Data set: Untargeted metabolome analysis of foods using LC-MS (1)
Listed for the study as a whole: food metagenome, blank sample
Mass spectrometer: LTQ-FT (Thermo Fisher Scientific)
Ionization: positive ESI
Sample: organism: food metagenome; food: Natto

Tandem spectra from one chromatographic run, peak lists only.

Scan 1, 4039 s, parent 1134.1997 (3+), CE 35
480.165 16; 975.886 20; 1056.988 16; 1090.190 24; 1096.226 34
1096.873 15; 1101.305 20; 1104.856 19; 1109.557 17; 1110.620 21
1113.523 22; 1116.654 18; 1119.025 38; 1167.371 18; 1168.267 20
1232.249 19; 1267.766 19; 1302.233 15; 1395.206 16; 1403.881 22
1452.477 23; 1460.733 25; 1461.575 23; 1471.856 16; 1510.031 33
1567.033 15; 1567.738 22; 1586.138 17; 1594.957 31; 1595.759 19
1881.671 17; 1934.177 47; 1952.670 100; 1982.211 20; 1990.456 27
1993.945 43

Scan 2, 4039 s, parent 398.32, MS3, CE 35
279.206 2; 282.327 1; 352.343 1; 362.284 7; 380.353 100

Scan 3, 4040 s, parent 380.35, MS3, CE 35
109.154 2; 119.995 8; 132.893 1; 135.030 1; 137.014 2
147.013 3; 151.233 1; 161.038 4; 163.038 4; 173.072 2
176.730 1; 187.185 2; 226.219 1; 233.282 2; 240.399 2
243.367 18; 254.162 2; 261.276 33; 266.319 1; 268.365 7
279.263 32; 282.305 13; 284.172 1; 296.102 1; 299.178 2
308.310 1; 316.387 3; 334.408 100; 336.437 7; 350.398 3
352.365 36; 362.366 87

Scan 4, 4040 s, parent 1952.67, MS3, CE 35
906.337 2; 1727.482 2; 1803.251 15; 1808.815 1; 1821.980 4
1830.307 17; 1845.665 1; 1847.559 2; 1848.866 10; 1857.837 73
1876.301 2; 1881.129 4; 1889.338 9; 1897.675 1; 1903.074 7
1904.503 2; 1905.947 2; 1917.234 100; 1918.803 3; 1920.852 21
1924.413 1; 1931.553 4; 1939.723 4; 1944.735 1; 1948.969 2

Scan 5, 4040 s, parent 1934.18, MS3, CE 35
1444.303 10; 1605.282 10; 1621.852 6; 1710.389 4; 1719.159 3
1757.621 19; 1761.040 6; 1768.998 6; 1794.737 46; 1810.928 3
1831.434 11; 1836.802 100; 1846.919 17; 1856.155 12; 1868.475 11
1875.458 10; 1879.230 23; 1882.677 8; 1894.081 92; 1897.574 55
1898.332 35; 1900.043 20; 1903.519 14; 1905.189 4; 1907.556 15
1908.800 48; 1913.286 10; 1920.348 17; 1922.748 5; 1923.956 92
1926.047 10; 1928.917 36; 1929.700 15; 1930.410 9

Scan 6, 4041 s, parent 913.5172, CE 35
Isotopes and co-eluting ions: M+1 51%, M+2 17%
252.848 14; 427.307 14; 534.282 12; 626.322 7; 635.621 13
668.356 22; 725.820 21; 750.521 26; 801.604 16; 814.498 27
846.544 45; 861.445 100; 862.210 14; 865.333 12; 877.676 44
882.050 36; 895.162 36; 895.919 35; 896.690 21

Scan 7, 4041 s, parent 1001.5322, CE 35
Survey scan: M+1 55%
364.438 54; 564.694 58; 577.629 43; 631.420 33; 740.990 98
749.506 50; 787.045 82; 821.311 36; 824.623 54; 952.672 100
973.530 54

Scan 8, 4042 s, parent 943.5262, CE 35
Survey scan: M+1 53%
319.924 15; 321.267 30; 498.453 23; 507.656 56; 534.165 34
571.306 32; 590.442 20; 628.988 13; 651.430 45; 666.804 66
751.414 22; 805.307 100; 807.370 29; 825.948 20; 831.354 83
881.526 27; 887.145 56; 890.154 44; 897.907 10; 924.751 95
925.529 67

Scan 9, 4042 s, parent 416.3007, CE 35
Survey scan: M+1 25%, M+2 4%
261.180 1; 282.287 1; 286.204 3; 298.226 2; 362.391 8
380.337 61; 398.290 100

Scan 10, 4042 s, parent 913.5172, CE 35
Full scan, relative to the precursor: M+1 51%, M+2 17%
367.358 19; 453.315 12; 454.899 15; 461.832 32; 468.397 26
568.922 16; 581.403 14; 588.151 58; 597.560 16; 614.702 12
632.132 17; 636.555 25; 652.480 25; 656.365 31; 696.533 65
707.417 16; 712.221 13; 725.442 65; 773.947 44; 782.219 34
783.063 16; 783.821 16; 795.223 23; 801.547 28; 802.651 20
803.826 12; 824.045 12; 839.426 32; 848.552 12; 850.778 17
870.259 39; 877.915 28; 879.428 13; 880.481 12; 883.034 19
896.628 100

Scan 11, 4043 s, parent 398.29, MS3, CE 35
279.237 3; 297.353 1; 362.403 8; 380.323 100

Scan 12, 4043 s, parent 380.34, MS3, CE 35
120.051 4; 122.030 2; 133.446 1; 146.744 1; 153.128 2
156.185 2; 160.954 5; 163.110 1; 167.053 2; 173.174 1
177.123 1; 181.065 2; 197.727 1; 222.344 1; 223.073 2
237.218 2; 243.223 20; 254.226 2; 257.987 1; 261.264 32
264.152 3; 266.446 1; 268.300 6; 279.179 33; 282.372 13
298.255 1; 308.429 3; 316.368 1; 334.339 100; 336.299 5
350.438 6; 352.312 29; 362.206 73

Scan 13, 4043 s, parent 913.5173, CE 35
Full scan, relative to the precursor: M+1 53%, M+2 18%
270.970 9; 273.280 14; 322.225 10; 346.676 18; 461.869 10
716.177 17; 729.225 15; 744.479 17; 764.558 23; 766.658 26
769.200 47; 782.792 26; 798.357 6; 799.703 26; 814.870 32
838.610 13; 843.826 100; 851.871 25; 861.597 40; 863.531 23
864.611 46; 883.039 10; 883.913 27; 895.839 40; 898.281 16

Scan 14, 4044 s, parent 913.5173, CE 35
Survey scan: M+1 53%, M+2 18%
419.989 15; 499.257 19; 536.850 12; 636.473 23; 729.803 13
743.042 8; 765.898 7; 797.402 17; 802.474 37; 817.632 25
841.336 53; 848.703 100; 858.630 26; 870.341 23; 874.203 35
895.986 16; 897.102 50

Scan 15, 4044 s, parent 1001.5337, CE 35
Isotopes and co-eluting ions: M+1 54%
505.304 14; 603.569 63; 649.232 21; 669.152 47; 693.381 12
737.519 21; 888.509 44; 931.427 39; 949.969 32; 957.631 54
966.675 41; 983.352 100; 984.462 13

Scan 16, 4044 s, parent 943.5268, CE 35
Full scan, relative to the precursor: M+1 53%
411.868 19; 555.431 32; 609.273 36; 617.288 19; 644.358 19
666.580 31; 681.373 20; 697.514 11; 750.425 17; 787.509 18
796.474 23; 804.545 77; 805.891 77; 842.511 40; 869.565 26
925.698 100

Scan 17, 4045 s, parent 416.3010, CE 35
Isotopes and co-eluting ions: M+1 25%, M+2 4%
282.218 1; 286.177 2; 298.253 1; 362.354 7; 380.417 61
398.294 100

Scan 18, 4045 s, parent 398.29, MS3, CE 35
279.123 2; 280.271 1; 282.171 2; 352.267 1; 362.354 8
380.334 100

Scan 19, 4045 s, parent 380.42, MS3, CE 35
108.963 2; 119.935 8; 136.825 3; 147.190 2; 163.259 2
167.250 3; 173.124 2; 177.286 2; 181.078 1; 187.269 3
188.935 2; 195.275 2; 200.172 2; 209.251 4; 228.363 2
232.905 2; 240.074 4; 242.647 2; 243.326 12; 244.082 1
248.523 2; 250.097 2; 254.230 2; 261.230 43; 266.111 4
268.150 3; 279.330 32; 282.225 13; 296.135 3; 316.083 4
334.314 86; 336.340 5; 344.682 1; 350.517 5; 352.289 33
362.401 100

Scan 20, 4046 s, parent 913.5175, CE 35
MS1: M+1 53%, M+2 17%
297.922 17; 331.089 43; 382.347 20; 439.250 49; 557.423 30
607.476 22; 622.267 18; 630.582 76; 638.630 37; 669.189 22
723.632 32; 739.712 12; 774.369 50; 825.639 10; 840.649 100
852.444 37; 863.414 44; 895.877 39; 896.672 32; 905.173 77

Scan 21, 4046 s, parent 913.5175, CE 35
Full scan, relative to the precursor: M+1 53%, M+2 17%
323.101 13; 411.026 12; 424.408 15; 425.224 13; 441.306 16
447.369 12; 458.845 18; 512.492 12; 533.200 12; 591.018 11
596.618 10; 599.446 20; 604.864 13; 605.523 12; 617.373 18
652.363 11; 677.382 13; 698.317 13; 737.397 15; 740.503 17
756.696 11; 767.110 30; 776.553 16; 781.064 100; 826.551 30
845.998 11; 848.174 15; 860.671 19; 870.575 10; 872.597 16
883.921 29; 895.274 17; 896.181 90; 897.474 11; 898.529 14
904.880 35

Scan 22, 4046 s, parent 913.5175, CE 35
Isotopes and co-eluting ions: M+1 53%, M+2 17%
437.050 48; 458.990 24; 469.397 25; 522.195 14; 570.908 17
583.859 50; 610.199 9; 610.805 16; 621.598 18; 639.956 44
671.628 69; 688.411 15; 725.675 9; 733.307 10; 756.313 28
767.954 18; 772.629 9; 784.454 65; 793.415 28; 798.562 12
799.395 28; 802.188 29; 833.971 95; 839.489 10; 840.364 26
841.444 31; 847.554 15; 854.379 23; 856.632 24; 858.377 18
861.758 54; 867.607 55; 869.543 78; 883.922 15; 897.191 100
901.145 18

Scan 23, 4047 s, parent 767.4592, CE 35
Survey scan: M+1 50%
312.973 100; 527.637 52; 654.652 87; 661.508 61; 678.256 63

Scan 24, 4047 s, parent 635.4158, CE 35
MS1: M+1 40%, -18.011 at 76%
223.135 5; 406.961 1; 417.271 6; 430.502 17; 442.204 2
494.474 100; 570.560 1; 574.601 2; 575.620 2; 578.028 3
580.017 7; 585.644 2; 591.529 2; 599.363 8; 603.367 45
610.675 3; 617.143 12; 618.036 7

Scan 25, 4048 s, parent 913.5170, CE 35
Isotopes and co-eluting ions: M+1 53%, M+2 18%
442.012 67; 538.483 27; 798.569 78; 827.649 22; 830.073 100
852.037 54; 897.676 34

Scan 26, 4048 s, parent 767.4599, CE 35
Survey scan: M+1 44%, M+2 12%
636.724 31; 655.633 100; 738.035 88; 750.629 35

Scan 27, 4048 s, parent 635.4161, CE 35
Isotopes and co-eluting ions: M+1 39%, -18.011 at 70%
189.053 4; 263.081 1; 299.089 1; 341.358 2; 357.240 1
385.459 2; 411.687 2; 418.184 1; 426.176 2; 462.228 3
490.391 3; 494.374 100; 522.109 4; 543.363 5; 550.455 2
552.195 4; 575.560 6; 580.072 9; 581.561 6; 591.424 4
599.321 2; 603.283 57; 617.759 4; 627.043 2

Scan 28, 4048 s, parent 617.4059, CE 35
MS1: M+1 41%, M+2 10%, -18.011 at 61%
176.949 2; 201.242 2; 239.226 4; 326.170 1; 327.117 2
343.170 1; 347.428 1; 376.071 3; 423.340 3; 436.441 2
440.214 4; 441.427 12; 442.334 2; 452.381 3; 468.729 3
484.465 1; 497.527 1; 499.339 1; 504.143 6; 505.461 2
528.559 3; 558.220 1; 563.590 3; 571.767 6; 573.412 2
581.396 7; 584.388 1; 585.481 3; 599.240 100; 599.841 2

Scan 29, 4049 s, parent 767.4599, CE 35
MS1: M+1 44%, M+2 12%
318.264 17; 424.715 71; 442.413 32; 497.356 24; 570.452 34
600.407 27; 706.674 100; 732.701 39; 750.677 34

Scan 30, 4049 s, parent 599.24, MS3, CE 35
185.128 26; 215.168 13; 231.056 11; 233.414 18; 243.040 23
247.496 20; 281.383 10; 300.510 19; 303.049 29; 311.078 34
315.259 36; 327.284 30; 365.181 75; 381.624 18; 383.322 18
387.581 10; 405.302 35; 406.029 23; 407.493 24; 417.539 33
419.441 35; 423.728 37; 433.248 36; 441.498 58; 482.236 17
496.616 16; 517.880 15; 545.828 90; 552.719 28; 563.298 21
571.763 8; 580.860 77; 581.632 100

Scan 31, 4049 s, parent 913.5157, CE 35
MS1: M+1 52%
366.397 27; 439.208 17; 484.186 16; 567.516 52; 599.555 13
601.334 13; 614.512 11; 632.570 24; 671.278 22; 672.436 13
683.458 31; 687.489 10; 689.780 14; 721.480 15; 726.669 14
739.357 13; 744.123 11; 750.817 19; 766.560 38; 767.381 19
769.173 24; 782.659 11; 783.345 25; 784.519 13; 792.541 56
796.336 16; 807.578 36; 828.570 24; 837.731 14; 839.635 28
848.574 37; 871.334 35; 879.590 20; 896.333 27; 897.538 100
898.830 13

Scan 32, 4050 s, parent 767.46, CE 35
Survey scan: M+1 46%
351.166 21; 367.354 11; 384.326 9; 423.319 35; 441.323 92
481.462 17; 484.533 7; 503.739 15; 519.585 8; 522.194 5
530.740 9; 549.490 9; 574.529 5; 581.373 7; 599.425 64
602.468 20; 604.590 12; 605.268 10; 611.616 9; 617.032 11
626.721 10; 636.457 24; 671.522 20; 682.446 10; 703.399 9
714.198 5; 721.555 14; 722.334 13; 723.499 7; 731.204 29
733.443 23; 737.669 5; 740.999 10; 749.185 100; 749.823 56
758.061 31

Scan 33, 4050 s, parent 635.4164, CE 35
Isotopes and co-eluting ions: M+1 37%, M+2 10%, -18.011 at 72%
226.893 5; 240.083 1; 352.900 3; 404.158 4; 431.146 2
443.371 1; 463.185 10; 494.321 100; 501.789 10; 505.447 10
542.978 4; 556.684 2; 561.999 7; 584.382 2; 590.644 8
599.071 11; 603.341 30; 606.965 5; 607.681 15; 616.758 4

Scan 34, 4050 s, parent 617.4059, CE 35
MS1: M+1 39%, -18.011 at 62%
189.082 1; 199.195 2; 217.101 2; 233.194 3; 305.280 1
335.971 1; 350.227 2; 353.249 3; 363.141 1; 372.182 3
381.453 2; 389.351 2; 399.299 2; 405.424 2; 413.406 1
423.361 9; 434.321 3; 441.305 12; 501.531 2; 527.588 2
557.331 3; 563.393 1; 571.873 3; 573.192 2; 581.284 22
586.263 1; 598.589 14; 599.418 100

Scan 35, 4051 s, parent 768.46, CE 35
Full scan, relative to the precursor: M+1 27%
267.000 17; 290.833 30; 366.319 20; 384.219 8; 424.174 100
440.981 24; 442.494 94; 458.927 49; 517.170 14; 540.849 8
566.362 39; 582.417 12; 599.093 7; 602.776 22; 614.908 32
618.012 50; 636.316 20; 637.754 12; 643.295 57; 652.968 52
660.613 21; 668.724 32; 676.322 52; 697.443 48; 704.553 35
709.016 50; 714.885 11; 724.848 29; 732.603 26; 734.502 71
742.411 37; 747.740 23; 750.584 84; 759.534 56

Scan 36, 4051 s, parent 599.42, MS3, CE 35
243.022 14; 250.311 100; 329.312 20; 388.416 44; 405.720 84
406.770 19; 423.299 42; 445.175 77; 460.893 32; 500.332 27
540.475 15; 581.569 56

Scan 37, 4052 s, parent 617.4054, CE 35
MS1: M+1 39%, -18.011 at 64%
191.129 2; 201.119 7; 214.264 3; 233.116 1; 257.007 5
271.040 1; 318.973 2; 365.982 11; 382.345 1; 383.269 4
399.751 2; 402.333 3; 405.672 13; 412.345 4; 423.359 13
429.252 4; 435.490 4; 441.384 10; 467.331 4; 468.440 3
474.284 4; 478.975 1; 486.062 3; 497.191 1; 500.395 1
545.699 2; 581.403 14; 585.492 2; 598.500 18; 599.411 100

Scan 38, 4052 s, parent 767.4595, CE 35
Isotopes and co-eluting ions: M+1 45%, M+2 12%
417.090 55; 460.396 35; 554.347 17; 599.231 40; 618.058 22
636.101 46; 637.490 47; 655.028 25; 679.513 32; 707.809 37
750.513 100

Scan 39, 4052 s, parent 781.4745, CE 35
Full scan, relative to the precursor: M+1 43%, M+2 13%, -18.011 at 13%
222.041 5; 263.045 5; 271.339 11; 305.094 17; 422.869 9
423.515 26; 441.336 78; 465.389 4; 503.374 6; 533.780 8
551.515 10; 557.094 6; 599.461 81; 600.365 5; 604.947 24
605.637 5; 608.041 4; 616.735 19; 617.482 8; 633.228 15
636.366 9; 650.360 7; 661.864 5; 664.020 16; 677.564 8
682.569 6; 683.203 5; 692.691 9; 710.934 7; 712.292 12
718.554 5; 727.379 4; 744.734 8; 762.905 100; 763.710 23
764.700 6

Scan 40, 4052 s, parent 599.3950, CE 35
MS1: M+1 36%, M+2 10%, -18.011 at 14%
175.177 1; 189.046 2; 201.164 2; 207.121 2; 215.256 3
217.135 4; 219.124 1; 227.190 2; 229.206 4; 241.215 2
247.110 4; 255.133 2; 257.302 2; 269.320 3; 275.312 3
281.340 2; 283.298 2; 285.294 2; 295.223 1; 351.238 7
363.361 3; 365.277 8; 377.396 2; 379.155 3; 381.367 3
383.164 2; 393.017 2; 403.289 3; 404.898 2; 419.323 4
421.433 8; 423.502 58; 433.260 1; 441.369 38; 563.400 5
581.387 100
